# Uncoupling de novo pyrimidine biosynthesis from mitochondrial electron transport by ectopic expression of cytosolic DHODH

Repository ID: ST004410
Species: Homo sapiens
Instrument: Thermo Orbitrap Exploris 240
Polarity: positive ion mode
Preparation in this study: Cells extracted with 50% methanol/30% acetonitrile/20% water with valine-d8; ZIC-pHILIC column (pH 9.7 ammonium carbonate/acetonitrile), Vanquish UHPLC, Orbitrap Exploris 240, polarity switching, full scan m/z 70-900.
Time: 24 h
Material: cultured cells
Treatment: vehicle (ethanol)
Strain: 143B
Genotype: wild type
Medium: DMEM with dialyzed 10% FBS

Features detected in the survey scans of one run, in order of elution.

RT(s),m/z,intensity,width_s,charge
870,197.115,2.4e5,13,-
870,832.314,2.3e5,13,-
870,77.425,2.0e5,16,-
870,664.349,2.0e5,11,-
870,274.929,1.9e5,7,-
870,393.864,1.8e5,7,-
870,94.866,1.8e5,9,-
870,84.314,1.6e5,14,-
870,64.649,1.4e5,11,-
871,583.811,1.1e6,17,-
871,751.776,1.0e6,9,-
871,594.801,1.0e6,15,-
871,762.767,7.3e5,18,-
871,750.305,7.3e5,13,-
871,274.936,6.8e5,22,-
871,621.856,6.3e5,11,-
871,582.340,5.3e5,21,-
871,60.985,4.9e5,4,-
871,633.350,4.9e5,11,-
871,551.340,3.4e5,10,-
871,91.422,2.7e5,19,-
871,753.749,2.6e5,7,-
871,171.063,2.5e5,27,-
871,771.316,2.1e5,7,-
871,90.201,2.1e5,14,-
871,498.357,2.0e5,9,-
871,128.974,1.7e5,9,-
871,71.538,1.5e5,13,-
872,655.331,1.1e6,7,-
872,823.296,1.1e6,15,2
872,625.803,1.0e6,18,-
872,663.848,9.8e5,15,-
872,815.749,8.6e5,11,-
872,843.305,8.5e5,12,2
872,866.758,7.8e5,7,-
872,572.851,7.4e5,23,-
872,251.944,7.2e5,14,-
872,831.813,7.2e5,16,-
872,834.286,7.1e5,10,-
872,593.331,6.8e5,8,-
872,572.820,6.7e5,15,-
872,624.331,6.4e5,14,-
872,885.296,6.3e5,12,-
872,68.728,6.2e5,20,-
872,72.759,5.8e5,9,-
872,70.317,5.3e5,21,-
872,510.851,5.2e5,21,-
872,423.880,4.9e5,7,-
872,102.974,4.8e5,24,-
872,890.700,4.1e5,7,-
872,105.988,4.0e5,11,-
872,846.749,4.0e5,18,-
872,626.304,3.7e5,9,-
872,679.273,3.6e5,12,-
872,253.932,3.3e5,24,-
872,805.259,3.1e5,7,-
872,215.089,3.0e5,22,-
872,856.269,2.9e5,15,-
872,62.983,2.8e5,11,-
872,553.312,2.2e5,9,-
872,111.712,1.9e5,7,-
872,806.762,1.8e5,7,-
872,529.358,1.7e5,9,-
872,69.314,1.6e5,10,-
872,209.973,1.5e5,9,-
873,739.815,1.1e6,21,-
873,697.323,1.0e6,12,2
873,824.767,9.3e5,16,-
873,466.843,9.3e5,20,-
873,803.287,6.6e5,11,-
873,65.870,6.2e5,10,-
873,792.296,6.0e5,19,2
873,226.926,5.5e5,20,-
873,689.775,5.4e5,14,-
873,75.201,5.0e5,9,-
873,357.909,4.6e5,20,-
873,315.906,3.8e5,9,-
873,70.755,3.7e5,16,-
873,897.758,3.5e5,12,-
873,73.197,3.4e5,20,-
873,571.349,3.0e5,15,-
873,77.644,2.8e5,12,-
873,659.277,2.6e5,18,-
873,560.358,2.2e5,7,-
873,784.781,1.9e5,5,-
873,93.645,1.5e5,10,-
874,865.287,9.9e5,7,2
874,708.314,6.9e5,6,2
874,678.786,6.8e5,6,-
874,477.847,6.5e5,17,-
874,781.805,6.2e5,15,-
874,292.921,5.2e5,20,-
874,719.305,5.1e5,17,2
874,712.259,4.3e5,19,-
874,845.779,4.2e5,10,-
874,730.295,3.8e5,16,-
874,528.888,3.7e5,23,-
874,602.849,3.6e5,14,-
874,876.278,3.1e5,12,-
874,463.873,2.9e5,19,-
